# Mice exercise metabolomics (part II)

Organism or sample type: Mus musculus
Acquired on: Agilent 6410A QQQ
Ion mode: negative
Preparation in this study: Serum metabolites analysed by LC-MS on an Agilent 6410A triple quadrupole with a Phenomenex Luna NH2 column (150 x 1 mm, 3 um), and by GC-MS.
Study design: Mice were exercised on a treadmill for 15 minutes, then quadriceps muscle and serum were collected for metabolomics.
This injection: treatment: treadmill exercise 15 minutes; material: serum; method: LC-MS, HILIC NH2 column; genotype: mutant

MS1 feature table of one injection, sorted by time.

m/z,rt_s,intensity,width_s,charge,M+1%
209.936,1066,1.1e3,18,-,-
176.046,1066,9.5e2,27,-,-
168.838,1066,9.4e2,11,-,-
132.939,1067,1.9e3,28,-,-
132.871,1067,1.6e3,14,-,-
195.814,1067,1.5e3,10,-,-
160.843,1067,1.4e3,14,-,-
162.839,1067,1.3e3,18,-,-
236.865,1067,9.2e2,15,-,-
364.894,1067,9.0e2,9,-,-
433.298,1067,9.0e2,13,-,-
257.823,1067,8.9e2,10,-,-
162.842,1068,1.2e3,10,-,-
138.942,1068,1.1e3,19,-,-
157.125,1069,1.5e3,38,-,-
292.893,1069,1.3e3,9,-,-
214.914,1069,1.2e3,11,-,-
345.089,1069,1.1e3,14,-,-
255.825,1069,1.1e3,8,-,-
171.141,1069,1.0e3,9,-,-
327.021,1069,9.8e2,18,-,-
136.863,1069,8.2e2,8,-,-
249.037,1070,3.0e3,17,1,16
197.810,1070,2.0e3,15,-,-
195.812,1070,1.5e3,20,-,-
339.035,1070,1.5e3,16,-,-
274.053,1070,1.4e3,15,-,-
250.982,1070,1.2e3,8,-,-
199.805,1070,1.1e3,19,-,-
487.283,1071,1.6e3,23,-,-
258.923,1071,1.4e3,21,-,-
489.278,1071,8.7e2,11,-,-
199.171,1071,8.0e2,23,-,-
114.928,1071,7.9e2,35,-,-
325.021,1072,2.2e3,16,-,-
173.960,1072,1.1e3,12,-,-
364.888,1072,1.0e3,5,-,-
775.359,1073,1.5e3,9,2,68
143.109,1074,1.1e3,57,-,-
556.900,1074,9.2e2,17,-,-
442.956,1076,3.6e3,27,-,-
520.929,1076,1.9e3,13,-,-
466.999,1077,2.5e3,26,1,16
275.093,1077,1.6e3,6,-,-
906.931,1077,9.7e2,15,-,-
462.967,1077,8.1e2,9,-,-
234.916,1078,1.3e3,11,-,-
496.897,1079,9.6e2,22,-,-
581.969,1079,9.4e2,17,-,-
869.978,1079,7.9e2,19,-,-
958.975,1080,1.1e3,60,-,-
406.000,1080,1.1e3,11,-,-
521.000,1080,9.6e2,13,-,-
494.905,1080,9.3e2,14,-,-
844.930,1081,1.5e3,20,-,-
484.977,1081,1.4e3,24,-,-
815.044,1081,1.3e3,20,-,-
810.976,1081,7.9e2,14,-,-
580.971,1082,2.4e3,19,-,-
443.960,1082,7.8e2,10,-,-
868.973,1083,2.2e3,21,-,-
370.026,1083,2.0e3,22,-,-
541.100,1083,2.0e3,17,1,35
446.964,1083,2.0e3,11,-,-
832.018,1083,1.3e3,19,-,-
1157.001,1084,2.4e3,16,-,-
773.000,1084,2.1e3,18,1,24
853.001,1084,1.4e3,23,-,-
562.959,1084,1.4e3,8,1,23
926.044,1084,1.3e3,13,-,-
828.958,1084,1.1e3,21,1,39
846.929,1084,9.5e2,23,-,-
177.045,1084,8.7e2,18,-,-
1159.005,1084,8.6e2,17,1,60
446.984,1085,2.1e3,8,-,-
792.996,1085,2.0e3,22,1,42
421.977,1085,1.9e3,22,-,-
736.047,1085,1.8e3,18,-,-
577.061,1085,1.7e3,13,-,-
791.001,1085,1.7e3,20,-,-
562.964,1085,1.4e3,14,-,-
833.018,1085,1.3e3,15,-,-
757.038,1085,1.2e3,16,-,-
1087.095,1085,1.2e3,14,1,45
654.125,1086,1.1e3,12,-,-
918.056,1086,1.0e3,13,1,50
708.154,1087,1.5e3,7,1,40
899.082,1087,1.2e3,8,-,-
696.418,1087,8.3e2,8,-,-
1062.109,1088,3.3e3,10,2,77
150.980,1088,2.3e3,8,-,-
1141.031,1088,2.1e3,18,1,53
899.071,1088,1.4e3,8,2,72
1100.061,1088,1.2e3,11,2,81
797.011,1088,9.9e2,12,-,-
1158.002,1088,9.9e2,17,-,-
1092.080,1088,9.8e2,13,2,73
1081.587,1089,2.5e3,12,1,41
907.068,1089,2.3e3,12,2,80
360.107,1089,1.8e3,8,-,-
737.043,1089,1.5e3,17,1,34
1073.102,1089,1.4e3,12,2,86
703.075,1089,1.4e3,17,-,-
1074.092,1089,1.3e3,8,1,39
926.544,1089,8.5e2,15,2,77
719.056,1090,2.3e3,14,-,-
173.016,1090,2.1e3,17,-,-
693.086,1091,2.8e3,6,1,35
446.977,1091,2.2e3,5,-,-
711.098,1091,1.6e3,6,-,-
138.982,1091,1.4e3,17,-,-
401.062,1091,1.2e3,6,-,-
1093.075,1091,1.1e3,9,-,-
739.051,1091,9.1e2,18,-,-
1054.126,1091,8.4e2,10,-,-
192.992,1092,1.8e3,20,-,-
451.018,1093,1.4e3,6,-,-
128.038,1093,1.2e3,8,-,-
229.012,1093,1.0e3,9,-,-
96.012,1093,8.4e2,4,-,-
155.050,1094,8.1e2,6,-,-
194.908,1095,2.3e3,10,-,-
261.063,1096,1.3e3,13,-,-
292.893,1099,1.9e3,22,-,-
189.044,1099,1.1e3,10,-,-
173.962,1099,9.6e2,7,-,-
248.975,1100,2.5e3,88,-,-
345.091,1100,1.5e3,20,-,-
257.822,1100,1.3e3,22,-,-
339.036,1101,1.3e3,21,-,-
327.020,1101,1.2e3,7,-,-
249.038,1103,2.9e3,15,-,-
488.281,1103,8.2e2,24,-,-
325.021,1104,2.6e3,20,-,-
287.913,1104,1.5e3,20,-,-
275.019,1104,1.2e3,9,-,-
250.983,1104,1.1e3,18,-,-
197.812,1105,2.2e3,11,-,-
173.959,1105,1.2e3,46,-,-
331.110,1105,9.4e2,15,-,-
234.924,1106,2.4e3,20,-,-
171.142,1106,9.8e2,43,-,-
268.902,1106,8.4e2,17,-,-
331.104,1106,7.9e2,16,-,-
310.906,1107,1.3e3,11,-,-
209.937,1108,1.4e3,20,-,-
214.917,1108,1.2e3,20,-,-
470.258,1108,9.6e2,23,-,-
157.012,1108,9.2e2,5,-,-
662.156,1109,8.6e2,9,-,-
233.926,1110,2.5e3,20,-,-
433.297,1110,1.2e3,83,1,32
196.905,1110,1.1e3,6,-,-
60.995,1110,1.1e3,18,-,-
327.021,1110,1.0e3,8,-,-
364.890,1111,1.4e3,18,-,-
290.911,1111,9.8e2,19,-,-
263.052,1112,8.1e2,24,-,-
274.052,1113,1.2e3,8,-,-
461.271,1113,8.3e2,35,-,-
176.048,1114,1.1e3,37,-,-
742.067,1115,8.0e2,10,-,-
417.098,1116,1.2e3,12,-,-
295.999,1118,2.6e3,9,-,-
378.992,1118,1.0e3,12,-,-
87.011,1119,2.5e3,9,-,-
579.030,1119,1.4e3,8,-,-
371.974,1119,9.9e2,10,-,-
300.017,1119,9.8e2,13,-,-
302.914,1119,9.4e2,6,-,-
199.045,1119,8.8e2,8,-,-
147.032,1120,2.6e3,11,-,-
228.976,1120,1.7e3,8,-,-
420.982,1120,1.1e3,6,-,-
300.020,1120,9.6e2,11,-,-
539.071,1120,8.8e2,5,-,-
130.998,1120,7.9e2,8,-,-
154.998,1121,1.4e3,11,-,-
179.031,1121,1.3e3,8,-,-
425.093,1122,3.2e3,12,-,-
119.035,1122,2.3e3,317,-,-
982.996,1122,2.2e3,321,-,-
196.038,1122,2.0e3,11,-,-
134.037,1122,1.8e3,12,-,-
1040.039,1122,1.5e3,12,1,20
410.082,1122,1.5e3,11,-,-
997.014,1122,1.5e3,77,-,-
449.289,1122,8.6e2,81,-,-
1031.980,1122,7.8e2,19,-,-
412.081,1123,1.2e3,11,-,-
371.980,1123,9.1e2,6,-,-
256.239,1123,8.6e2,59,-,-
208.074,1125,8.3e2,42,-,-
134.896,1126,1.3e3,18,-,-
184.988,1126,8.7e2,7,-,-
255.824,1128,1.5e3,37,-,-
143.110,1128,1.2e3,59,-,-
261.060,1128,1.2e3,15,-,-
246.890,1128,8.8e2,23,-,-
116.963,1129,1.0e3,38,-,-
